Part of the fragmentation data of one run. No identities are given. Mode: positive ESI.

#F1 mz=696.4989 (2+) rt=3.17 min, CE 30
<moz>101.0960 101.1418 103.0754 105.6606 133.0857 145.1217 147.1013 159.1381 508.8293 955.8011 1279.9597</moz>
<relInt>384 290 1000 330 861 825 665 765 358 409 427</relInt>

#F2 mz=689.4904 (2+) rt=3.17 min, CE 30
<moz>101.0960 103.0751 133.0857 145.1224 147.1021 159.1384 172.9614 177.1107 256.1100 371.8608 411.4755</moz>
<relInt>271 1000 905 368 477 367 245 334 279 305 289</relInt>

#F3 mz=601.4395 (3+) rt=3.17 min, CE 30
<moz>133.0856 145.1216 145.9715 147.1013 159.1376 165.2321 177.1118 294.1576 389.3086 418.6531 553.2308 604.7651 1103.0681 1163.5775</moz>
<relInt>934 527 542 1000 905 516 564 642 742 849 740 827 838 945</relInt>

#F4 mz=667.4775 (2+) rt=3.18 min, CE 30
<moz>92.0111 101.0954 103.0750 131.1053 133.0857 145.1218 147.1009 159.1375 191.1279 249.3236 344.9568 614.8588 676.3677 697.8008</moz>
<relInt>1000 339 738 353 707 375 512 561 604 375 388 401 399 413</relInt>

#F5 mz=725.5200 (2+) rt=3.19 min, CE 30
<moz>103.0751 115.4774 131.4978 133.0850 145.1217 146.0210 147.1008 159.1381 182.8237 276.2448 1177.6647</moz>
<relInt>1000 537 506 711 575 521 989 789 496 580 596</relInt>

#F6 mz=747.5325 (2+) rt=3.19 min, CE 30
<moz>103.0747 107.1628 118.2864 133.0858 145.1224 168.1144 203.1635 235.4154 277.7048 354.7686 448.7218 453.6282 904.3005 1150.3240</moz>
<relInt>590 421 360 1000 779 385 531 369 410 399 400 589 466 506</relInt>

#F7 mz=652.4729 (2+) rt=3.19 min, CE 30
<moz>92.0091 103.0747 115.1117 119.0506 121.0118 133.0865 140.1121 159.1367 171.5225 200.1944 349.9445 663.5052</moz>
<relInt>1000 845 749 571 628 901 554 792 702 583 562 690</relInt>

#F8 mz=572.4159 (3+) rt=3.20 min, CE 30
<moz>120.9720 132.7754 133.0849 143.4105 147.1006 152.0984 159.1375 195.4112 203.1622 246.9597 249.1718 697.1156 1085.4243</moz>
<relInt>344 306 736 320 806 332 1000 484 617 409 427 646 650</relInt>

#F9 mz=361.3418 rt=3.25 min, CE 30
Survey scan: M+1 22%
<moz>81.0698 92.0114 97.1011 115.0005 120.9710 189.2164 221.8037 245.2263 256.2613 263.2352 298.2740 299.2587</moz>
<relInt>442 560 458 449 476 449 502 884 485 993 1000 700</relInt>

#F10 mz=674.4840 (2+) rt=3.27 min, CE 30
<moz>103.0748 133.0857 145.1225 159.1375 174.0818 182.4866 236.6794 327.3554 349.9389 375.7717 396.7752 397.1566 444.4970 608.4750</moz>
<relInt>387 1000 320 637 312 295 378 354 338 346 353 344 377 378</relInt>

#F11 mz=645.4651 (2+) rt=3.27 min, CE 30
<moz>89.0594 92.0073 103.0751 123.3910 133.0857 147.1013 159.1375 191.1272 215.1450 233.5155 272.4654 369.7237 1074.4504 1233.9161</moz>
<relInt>1000 239 455 235 490 466 474 233 227 231 266 240 280 244</relInt>

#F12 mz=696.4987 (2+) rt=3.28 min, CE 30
<moz>101.0960 103.0751 120.5022 122.9193 133.0855 159.1373 172.4809 174.1494 367.4607 611.0757 614.1594 645.2495 739.1834 1008.3531</moz>
<relInt>490 667 416 460 643 1000 427 463 458 473 540 480 489 532</relInt>

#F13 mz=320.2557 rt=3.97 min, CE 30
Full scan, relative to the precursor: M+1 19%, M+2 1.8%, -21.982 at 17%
<moz>70.8785 92.0115 186.0758 320.2558</moz>
<relInt>70 88 74 1000</relInt>

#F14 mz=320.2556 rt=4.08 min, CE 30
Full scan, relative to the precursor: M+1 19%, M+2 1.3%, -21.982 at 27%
<moz>75.1513 92.0108 114.4678 118.3206 320.2549</moz>
<relInt>68 79 83 90 1000</relInt>

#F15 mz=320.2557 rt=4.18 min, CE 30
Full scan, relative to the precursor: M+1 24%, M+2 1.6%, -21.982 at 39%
<moz>58.3146 61.5479 81.7084 84.6630 109.3629 114.1095 180.5916 224.6827 320.2550</moz>
<relInt>108 93 99 115 118 108 113 126 1000</relInt>

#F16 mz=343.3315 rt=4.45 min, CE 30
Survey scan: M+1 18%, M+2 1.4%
<moz>81.0695 88.0075 92.0080 95.0853 167.9904 298.2742 299.2583 322.8359</moz>
<relInt>577 470 539 843 615 864 1000 612</relInt>

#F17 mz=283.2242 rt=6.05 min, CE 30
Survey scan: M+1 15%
<moz>57.0700 85.0960 138.4832 152.2389 223.7290 283.2243</moz>
<relInt>94 77 82 92 96 1000</relInt>

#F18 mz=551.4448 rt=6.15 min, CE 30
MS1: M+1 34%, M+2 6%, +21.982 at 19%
<moz>56.9904 183.9866 271.9620 330.9667 551.4427</moz>
<relInt>47 51 53 53 1000</relInt>

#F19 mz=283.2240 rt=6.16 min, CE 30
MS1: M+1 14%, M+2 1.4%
<moz>57.0701 92.0102 156.0406 242.2847 283.2233</moz>
<relInt>29 30 34 83 1000</relInt>

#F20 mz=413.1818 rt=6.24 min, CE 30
<moz>124.9518 189.0158 283.2249 301.1388 367.1760</moz>
<relInt>69 48 85 103 1000</relInt>

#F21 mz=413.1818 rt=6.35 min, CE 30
<moz>92.0085 124.9523 189.0147 283.2233 301.1389 365.3456 367.1758 367.2227</moz>
<relInt>42 64 49 103 110 30 1000 57</relInt>

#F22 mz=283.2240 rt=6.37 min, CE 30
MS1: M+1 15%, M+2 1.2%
<moz>74.9666 89.0594 242.2845 275.2629 283.2236</moz>
<relInt>33 51 106 35 1000</relInt>

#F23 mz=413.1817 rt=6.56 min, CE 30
<moz>92.0095 124.9525 283.2234 301.1405 367.1757 378.9126</moz>
<relInt>41 80 120 86 1000 32</relInt>

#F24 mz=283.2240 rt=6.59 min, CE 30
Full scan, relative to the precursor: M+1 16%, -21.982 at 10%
<moz>53.8618 55.2609 57.0699 68.4949 242.2832 283.2237</moz>
<relInt>34 36 47 45 112 1000</relInt>

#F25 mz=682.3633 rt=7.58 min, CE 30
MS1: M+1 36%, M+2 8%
<moz>66.4505 77.8392 81.1457 92.7708 98.6552 100.7771 118.5258 120.0788</moz>
<relInt>723 874 931 942 835 842 908 1000</relInt>

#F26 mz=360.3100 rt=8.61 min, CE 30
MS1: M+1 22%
<moz>92.0097 118.0208 159.9323</moz>
<relInt>1000 849 981</relInt>

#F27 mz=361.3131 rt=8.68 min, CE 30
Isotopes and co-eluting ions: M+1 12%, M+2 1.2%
<moz>53.9132 56.2520 57.7351 67.7495 77.1977 92.0094 105.3152 108.4805 279.1449</moz>
<relInt>577 630 522 599 582 1000 635 609 792</relInt>

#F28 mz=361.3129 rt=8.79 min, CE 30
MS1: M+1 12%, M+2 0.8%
<moz>63.0197 63.8031 64.1407 75.7817 83.6663 92.0107 233.2179</moz>
<relInt>553 572 563 513 634 1000 579</relInt>

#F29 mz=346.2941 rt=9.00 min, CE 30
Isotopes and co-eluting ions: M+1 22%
<moz>60.0551 100.9625 258.9247 296.2738</moz>
<relInt>846 963 1000 990</relInt>

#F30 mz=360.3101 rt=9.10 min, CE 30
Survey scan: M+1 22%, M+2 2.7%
<moz>51.4629 57.0498 66.2297 68.3389 72.8332 93.7867 126.5979 129.8428 130.6962 137.2149 156.6546 163.5141</moz>
<relInt>673 782 705 856 812 742 1000 857 818 860 958 867</relInt>

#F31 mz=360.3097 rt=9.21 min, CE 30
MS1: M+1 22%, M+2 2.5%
<moz>58.9509 92.0099 167.1141 249.1020</moz>
<relInt>776 1000 893 942</relInt>

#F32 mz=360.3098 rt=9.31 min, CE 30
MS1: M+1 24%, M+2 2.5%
<moz>71.0247 72.0231 120.9701</moz>
<relInt>824 1000 953</relInt>

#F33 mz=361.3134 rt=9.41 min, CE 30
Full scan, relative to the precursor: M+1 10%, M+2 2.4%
<moz>77.1370 79.8025 80.4620 92.0107 94.8460 191.4469 197.0120</moz>
<relInt>638 614 642 1000 646 657 682</relInt>

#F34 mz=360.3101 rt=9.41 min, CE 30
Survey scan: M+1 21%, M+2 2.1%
<moz>101.0616 139.1158 238.8334</moz>
<relInt>897 948 1000</relInt>

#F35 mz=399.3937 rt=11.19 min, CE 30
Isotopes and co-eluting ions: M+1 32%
<moz>71.0852 83.0848 92.0097 101.0321 109.1008 129.0546 215.1900 319.2984 330.2536</moz>
<relInt>810 613 646 542 682 590 589 1000 631</relInt>

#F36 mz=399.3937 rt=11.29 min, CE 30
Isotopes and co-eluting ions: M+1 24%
<moz>57.0698 64.9772 71.0852 83.0852 85.1009 92.0099 251.9213 319.2987</moz>
<relInt>525 581 937 502 576 691 592 1000</relInt>

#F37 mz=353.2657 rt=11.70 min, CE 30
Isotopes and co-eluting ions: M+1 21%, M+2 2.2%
<moz>50.4265 56.8416 66.6876 82.4829 85.5700 118.5259 136.6406 237.7829 263.7833 353.2653</moz>
<relInt>177 173 184 177 189 186 216 196 219 1000</relInt>

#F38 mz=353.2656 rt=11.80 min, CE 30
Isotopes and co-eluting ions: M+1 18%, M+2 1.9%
<moz>70.9970 92.0078 92.0126 211.2630 353.2676</moz>
<relInt>207 376 250 241 1000</relInt>

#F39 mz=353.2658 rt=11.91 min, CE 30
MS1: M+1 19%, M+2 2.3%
<moz>59.5169 67.8194 68.2853 87.4391 91.4556 136.5688 220.2630 353.2671</moz>
<relInt>193 254 239 272 235 249 240 1000</relInt>

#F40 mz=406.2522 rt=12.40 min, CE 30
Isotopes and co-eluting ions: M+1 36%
<moz>180.9754 239.2608 323.9314 391.2229 406.2508</moz>
<relInt>29 26 32 137 1000</relInt>

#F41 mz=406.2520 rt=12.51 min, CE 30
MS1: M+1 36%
<moz>58.9083 92.0073 391.2241 406.2508</moz>
<relInt>21 25 63 1000</relInt>

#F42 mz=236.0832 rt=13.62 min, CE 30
<moz>55.8122 66.5567 67.2917 73.5527 92.0077 120.7508 153.5877 204.1474 236.0828</moz>
<relInt>36 39 32 36 39 40 44 43 1000</relInt>

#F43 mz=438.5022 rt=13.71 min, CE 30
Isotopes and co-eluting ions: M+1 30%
<moz>57.0700 149.0229 150.0267 154.1226 275.9193 438.5013</moz>
<relInt>21 49 45 35 20 1000</relInt>

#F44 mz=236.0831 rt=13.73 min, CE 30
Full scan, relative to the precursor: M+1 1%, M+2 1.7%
<moz>55.1769 62.4498 93.1354 100.1214 103.4648 132.3700 198.6321 203.6429 236.0831</moz>
<relInt>26 24 28 35 32 33 29 32 1000</relInt>

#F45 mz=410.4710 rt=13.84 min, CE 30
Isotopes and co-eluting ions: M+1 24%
<moz>55.9359 58.0031 62.0464 92.0070 410.4710</moz>
<relInt>107 108 130 147 1000</relInt>

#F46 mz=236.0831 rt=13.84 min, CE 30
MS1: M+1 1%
<moz>92.0121 151.8480 236.0831</moz>
<relInt>85 29 1000</relInt>

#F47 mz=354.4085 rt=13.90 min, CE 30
<moz>54.9572 60.0729 77.0121 79.0854 92.0066 92.0127 226.9355 296.2155 354.4047</moz>
<relInt>323 306 402 406 952 1000 440 445 731</relInt>

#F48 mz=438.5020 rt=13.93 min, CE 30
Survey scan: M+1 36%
<moz>57.0149 57.0698 92.0082 102.8912 113.8721 142.1585 149.0230 150.0260 151.0272 159.9871 355.7717 355.9588 438.5010</moz>
<relInt>17 17 24 21 23 33 55 58 22 20 26 24 1000</relInt>

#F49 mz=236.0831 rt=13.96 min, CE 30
<moz>88.9945 92.0085 103.8846 236.0829</moz>
<relInt>66 114 70 1000</relInt>

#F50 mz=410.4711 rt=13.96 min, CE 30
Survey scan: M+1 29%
<moz>97.0687 221.8014 277.0125 410.4696</moz>
<relInt>281 327 302 1000</relInt>

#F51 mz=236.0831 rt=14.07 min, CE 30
<moz>103.0445 211.1177 212.9065 236.0830</moz>
<relInt>51 58 57 1000</relInt>

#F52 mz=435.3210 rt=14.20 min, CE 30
<moz>53.6531 53.7708 77.4226 82.8150 91.4915 92.2163 93.5683 107.7373 121.0991 133.7793 136.5532 240.4269 349.1574 356.3033</moz>
<relInt>596 553 643 639 724 663 639 750 795 682 685 835 798 1000</relInt>

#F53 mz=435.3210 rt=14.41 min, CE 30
<moz>53.8326 82.3708 90.1521 92.0111 141.5118 144.2092 374.2051 399.5200</moz>
<relInt>685 674 890 771 775 765 1000 779</relInt>

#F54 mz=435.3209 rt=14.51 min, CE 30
<moz>81.0343 134.9936 357.8747 410.9464</moz>
<relInt>799 885 1000 930</relInt>

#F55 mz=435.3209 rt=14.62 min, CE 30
<moz>86.0351 200.2267 249.1877 348.9409</moz>
<relInt>926 989 1000 994</relInt>

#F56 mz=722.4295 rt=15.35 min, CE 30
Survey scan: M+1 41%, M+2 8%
<moz>60.0808 102.1274</moz>
<relInt>40 1000</relInt>

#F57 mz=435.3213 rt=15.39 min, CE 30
<moz>53.8801 108.1344 108.4085 272.1210</moz>
<relInt>758 821 939 1000</relInt>

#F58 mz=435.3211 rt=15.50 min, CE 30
<moz>58.2822 68.7008 69.3836 97.0470 106.2814 113.1576 115.3151 409.9299</moz>
<relInt>970 798 805 808 834 947 891 1000</relInt>

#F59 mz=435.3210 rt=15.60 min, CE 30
<moz>92.0076 92.0124 92.0571 160.8466</moz>
<relInt>964 1000 843 946</relInt>

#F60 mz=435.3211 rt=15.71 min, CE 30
<moz>51.7925 91.7083 92.0091 94.1435 95.2749 159.7982</moz>
<relInt>675 822 984 980 874 1000</relInt>

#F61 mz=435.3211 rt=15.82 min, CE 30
<moz>53.6805 92.0106 116.4903 155.8914 274.4117 315.5119</moz>
<relInt>718 968 919 803 910 1000</relInt>

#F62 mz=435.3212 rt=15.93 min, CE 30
<moz>92.0110 108.8485 134.8316 154.9879</moz>
<relInt>895 891 781 1000</relInt>

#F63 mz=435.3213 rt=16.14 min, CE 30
<moz>54.7241 68.0754 72.7752 75.8451 103.1662 136.2613 225.2666 272.3711 318.4832</moz>
<relInt>812 658 735 746 908 854 867 849 1000</relInt>

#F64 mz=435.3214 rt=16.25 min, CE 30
<moz>60.3592 60.4184 75.6761 82.4282 88.9708 89.1516 121.6351 124.8504 166.7856 292.5993</moz>
<relInt>839 946 821 843 828 823 954 912 960 1000</relInt>

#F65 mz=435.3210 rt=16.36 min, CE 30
<moz>129.9330 270.7281 270.7543 303.9044</moz>
<relInt>806 1000 911 968</relInt>

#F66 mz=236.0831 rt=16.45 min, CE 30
<moz>63.8838 115.0282 206.1311 219.0927 236.0831</moz>
<relInt>73 77 73 68 1000</relInt>

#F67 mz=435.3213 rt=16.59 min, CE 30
<moz>65.8988 76.0738 180.9718 320.7190</moz>
<relInt>827 948 946 1000</relInt>

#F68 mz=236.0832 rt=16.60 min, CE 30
<moz>51.0549 67.1002 92.0111 236.0830</moz>
<relInt>47 61 57 1000</relInt>

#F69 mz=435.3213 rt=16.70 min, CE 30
<moz>67.4674 88.9507 121.2761 142.7648 149.0235 199.2789 400.8569</moz>
<relInt>677 910 972 950 1000 894 990</relInt>

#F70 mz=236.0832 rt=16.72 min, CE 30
<moz>56.0712 68.0288 139.8755 236.0833</moz>
<relInt>51 57 56 1000</relInt>

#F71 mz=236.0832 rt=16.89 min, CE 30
<moz>52.9754 74.0434 75.0904 121.1497 236.0828</moz>
<relInt>45 55 58 57 1000</relInt>

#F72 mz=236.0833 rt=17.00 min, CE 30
<moz>60.4866 62.2879 69.5858 78.6782 81.1314 82.1826 86.9906 92.0082 99.7307 116.8305 120.6428 149.3563 210.6906 236.0827</moz>
<relInt>52 73 70 89 67 58 62 78 59 64 59 66 73 1000</relInt>

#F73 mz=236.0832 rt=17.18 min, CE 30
<moz>78.9217 92.0077 208.9239 236.0829</moz>
<relInt>60 67 55 1000</relInt>

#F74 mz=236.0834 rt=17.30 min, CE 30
<moz>76.6293 77.5903 79.5162 80.8220 121.1864 134.4120 217.3135 236.0828</moz>
<relInt>59 60 53 55 66 82 62 1000</relInt>

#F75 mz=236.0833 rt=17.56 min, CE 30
<moz>92.0077 121.9440 126.9934 174.9965 236.0827</moz>
<relInt>188 57 64 65 1000</relInt>

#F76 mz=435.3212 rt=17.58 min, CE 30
<moz>133.8930 174.0864 208.9463 271.2235</moz>
<relInt>814 738 821 1000</relInt>

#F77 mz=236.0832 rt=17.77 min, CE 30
<moz>84.0224 90.8676 92.0057 92.0120 236.0827</moz>
<relInt>51 57 91 226 1000</relInt>

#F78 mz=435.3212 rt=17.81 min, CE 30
<moz>92.0077 92.0127 120.9212 298.9578</moz>
<relInt>614 1000 498 562</relInt>

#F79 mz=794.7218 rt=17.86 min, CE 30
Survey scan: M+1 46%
<moz>92.0102 184.0729 189.8813 210.0655</moz>
<relInt>542 1000 427 462</relInt>

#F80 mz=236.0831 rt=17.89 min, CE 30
<moz>92.0103 150.0347 216.2392 236.0829</moz>
<relInt>122 96 98 1000</relInt>

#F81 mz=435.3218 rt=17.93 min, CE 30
<moz>57.0701 92.0099 108.0562 219.1744 435.3235</moz>
<relInt>266 512 106 287 1000</relInt>

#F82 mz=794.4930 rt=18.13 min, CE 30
<moz>86.0962 92.0106 146.9816 184.0728 185.0765 249.9618 341.2571 363.1585 387.8470 432.8994 543.4359 655.7607 667.4301 726.5028</moz>
<relInt>387 392 841 1000 189 84 92 91 90 85 362 89 196 148</relInt>

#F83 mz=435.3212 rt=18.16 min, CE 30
<moz>50.5224 58.7587 59.3474 61.1189 71.5908 97.4416 103.7604 120.8078 121.0946</moz>
<relInt>726 775 733 790 787 880 805 861 1000</relInt>

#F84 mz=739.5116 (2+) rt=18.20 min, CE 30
<moz>146.9813 162.9547 184.0725 482.8427 541.4827 543.4365 569.4540 663.3277 680.4316 693.4450 739.5067 752.5214 810.1882 820.3671</moz>
<relInt>1000 384 344 148 241 354 388 157 525 203 211 183 155 157</relInt>

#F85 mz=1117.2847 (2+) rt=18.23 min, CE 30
<moz>237.2191 382.7043 439.2212 547.4705 548.4792 569.4526 570.4580 642.6295 693.4440 694.4435 719.1730 752.5198 753.5202 1104.6823</moz>
<relInt>48 47 71 370 123 1000 382 49 714 224 52 945 333 56</relInt>

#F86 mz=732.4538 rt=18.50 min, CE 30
<moz>86.0960 124.9995 167.9788 184.0734 185.0765 186.0767 299.1951 413.2035 732.4545</moz>
<relInt>95 35 88 1000 195 102 34 34 104</relInt>

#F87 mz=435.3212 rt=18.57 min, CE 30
<moz>50.0301 92.0114 170.1210 422.7448</moz>
<relInt>812 808 805 1000</relInt>

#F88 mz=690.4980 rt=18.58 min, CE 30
<moz>86.0962 124.9995 184.0727 185.0763 549.4760</moz>
<relInt>64 31 1000 150 35</relInt>

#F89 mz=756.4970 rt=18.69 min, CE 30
<moz>86.0962 184.0728</moz>
<relInt>82 1000</relInt>

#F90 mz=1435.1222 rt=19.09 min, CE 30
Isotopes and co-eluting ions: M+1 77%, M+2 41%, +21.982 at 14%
<moz>124.9997 184.0727</moz>
<relInt>38 1000</relInt>

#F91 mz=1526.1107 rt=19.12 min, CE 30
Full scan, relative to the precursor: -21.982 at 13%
<moz>124.9995 184.0727 732.5476</moz>
<relInt>33 1000 39</relInt>

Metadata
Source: Mus musculus
Acquired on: Thermo Q Exactive Orbitrap
This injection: treatment: odd-chain fatty acid mix (FA 15:0, FA 17:0); dose: 100 uM; material: differentiated adipocytes (cultured cells); time: 96 h; strain: 3T3-L1; genotype: wild type
Title: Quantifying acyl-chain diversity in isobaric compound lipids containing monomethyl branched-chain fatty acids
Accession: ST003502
